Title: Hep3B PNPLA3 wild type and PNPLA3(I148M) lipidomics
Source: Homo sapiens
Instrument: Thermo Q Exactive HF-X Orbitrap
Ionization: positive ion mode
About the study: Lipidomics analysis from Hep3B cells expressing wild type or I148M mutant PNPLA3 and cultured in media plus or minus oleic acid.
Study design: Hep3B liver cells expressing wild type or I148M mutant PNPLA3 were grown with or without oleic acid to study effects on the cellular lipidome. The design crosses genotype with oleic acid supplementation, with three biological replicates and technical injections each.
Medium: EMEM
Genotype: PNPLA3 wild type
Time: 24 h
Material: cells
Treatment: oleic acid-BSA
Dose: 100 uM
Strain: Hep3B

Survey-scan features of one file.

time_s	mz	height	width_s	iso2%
53	258.1099	1.8e7	7	2
53	217.1045	1.1e7	7	1
58	273.1669	1.3e7	7	1
58	299.1099	1.0e7	6	2
60	261.1095	8.7e6	7	-
68	415.2110	5.7e7	10	4
68	460.2686	5.6e7	9	5
68	432.2376	3.0e7	9	5
68	459.2484	1.7e7	10	5
68	437.1929	9.2e6	11	5
68	453.1668	8.3e6	10	6
73	337.1042	9.9e6	9	3
77	244.2058	3.6e7	5	2
89	365.1357	1.2e7	10	3
99	279.1588	1.2e7	10	2
99	301.1407	8.5e6	10	2
145	402.3574	1.5e7	7	4
154	496.3393	9.3e7	10	5
156	428.3730	1.1e7	19	-
162	529.3988	1.5e8	10	5
162	528.3927	9.8e6	10	-
165	522.3552	4.4e7	12	5
166	487.3520	1.5e7	6	5
168	480.3082	8.8e6	9	4
221	430.3889	1.0e7	7	4
239	524.3708	1.6e8	11	5
239	546.3526	9.6e6	10	5
243	482.3238	1.5e7	8	4
337	436.3414	1.3e7	17	-
346	803.5424	4.3e7	13	16
346	798.5869	8.9e6	11	17
347	391.2837	1.0e8	12	4
347	413.2657	6.2e7	13	4
347	429.2397	2.6e7	13	6
347	454.2922	1.7e7	13	5
373	701.6188	2.2e7	31	21
375	681.6502	1.1e7	19	11
427	701.6187	2.9e7	54	-
427	681.6501	1.0e7	52	11
536	838.5587	2.2e7	7	16
536	339.2891	9.5e6	9	3
536	385.2733	8.6e6	7	4
538	675.5432	8.5e7	11	10
548	778.5375	2.5e7	14	14
552	678.5063	6.8e7	14	10
553	701.5588	1.5e8	12	10
555	736.4904	1.0e7	6	12
555	723.5406	1.0e7	10	10
566	804.5529	7.1e7	13	14
566	762.5059	2.0e7	13	12
570	704.5218	1.6e8	18	11
570	754.5373	3.3e7	13	13
570	726.5038	1.0e7	16	-
576	808.5115	9.9e6	8	17
583	834.5269	1.7e7	9	15
585	599.5027	1.7e7	6	9
586	876.5587	1.9e7	6	17
588	689.5586	1.2e8	12	-
588	738.5054	1.8e7	8	12
588	752.5194	1.3e7	14	-
591	730.5375	1.9e8	22	12
591	690.5619	5.0e7	12	-
592	625.5185	9.5e7	6	11
592	885.5479	3.9e7	6	17
592	907.5299	8.2e6	9	18
593	902.5745	1.2e8	6	17
597	792.5530	1.0e7	13	14
602	692.5220	2.5e7	15	10
605	756.5531	5.8e7	57	13
605	810.5271	2.1e7	9	14
609	802.5349	1.9e7	12	-
609	780.5532	2.6e8	13	-
609	1024.6770	2.4e7	7	23
612	776.5215	9.0e6	7	-
615	806.5688	2.3e8	14	15
615	828.5504	1.7e7	13	-
616	738.5062	4.1e7	8	19
619	768.5534	1.7e7	13	-
622	764.5219	1.5e8	8	12
622	718.5376	5.3e7	24	12
624	702.6507	8.2e6	15	-
627	685.6237	5.6e7	15	13
627	667.6130	1.1e7	15	14
628	794.5696	2.2e7	12	13
628	665.6550	1.3e7	12	13
629	904.5897	9.6e6	7	17
629	627.5341	8.5e6	7	10
631	744.5533	5.4e7	13	14
632	792.5744	4.8e7	10	-
633	339.2890	6.9e7	10	3
633	775.5477	1.9e7	10	12
635	752.5210	8.9e6	9	-
635	703.6318	8.8e6	12	-
637	1406.1413	2.1e7	9	40
637	703.5175	8.4e6	11	-
640	703.5743	1.4e9	11	11
641	570.5468	4.9e7	7	9
641	725.5561	4.6e7	15	10
641	759.5873	3.5e7	7	12
643	685.6239	2.6e7	11	16
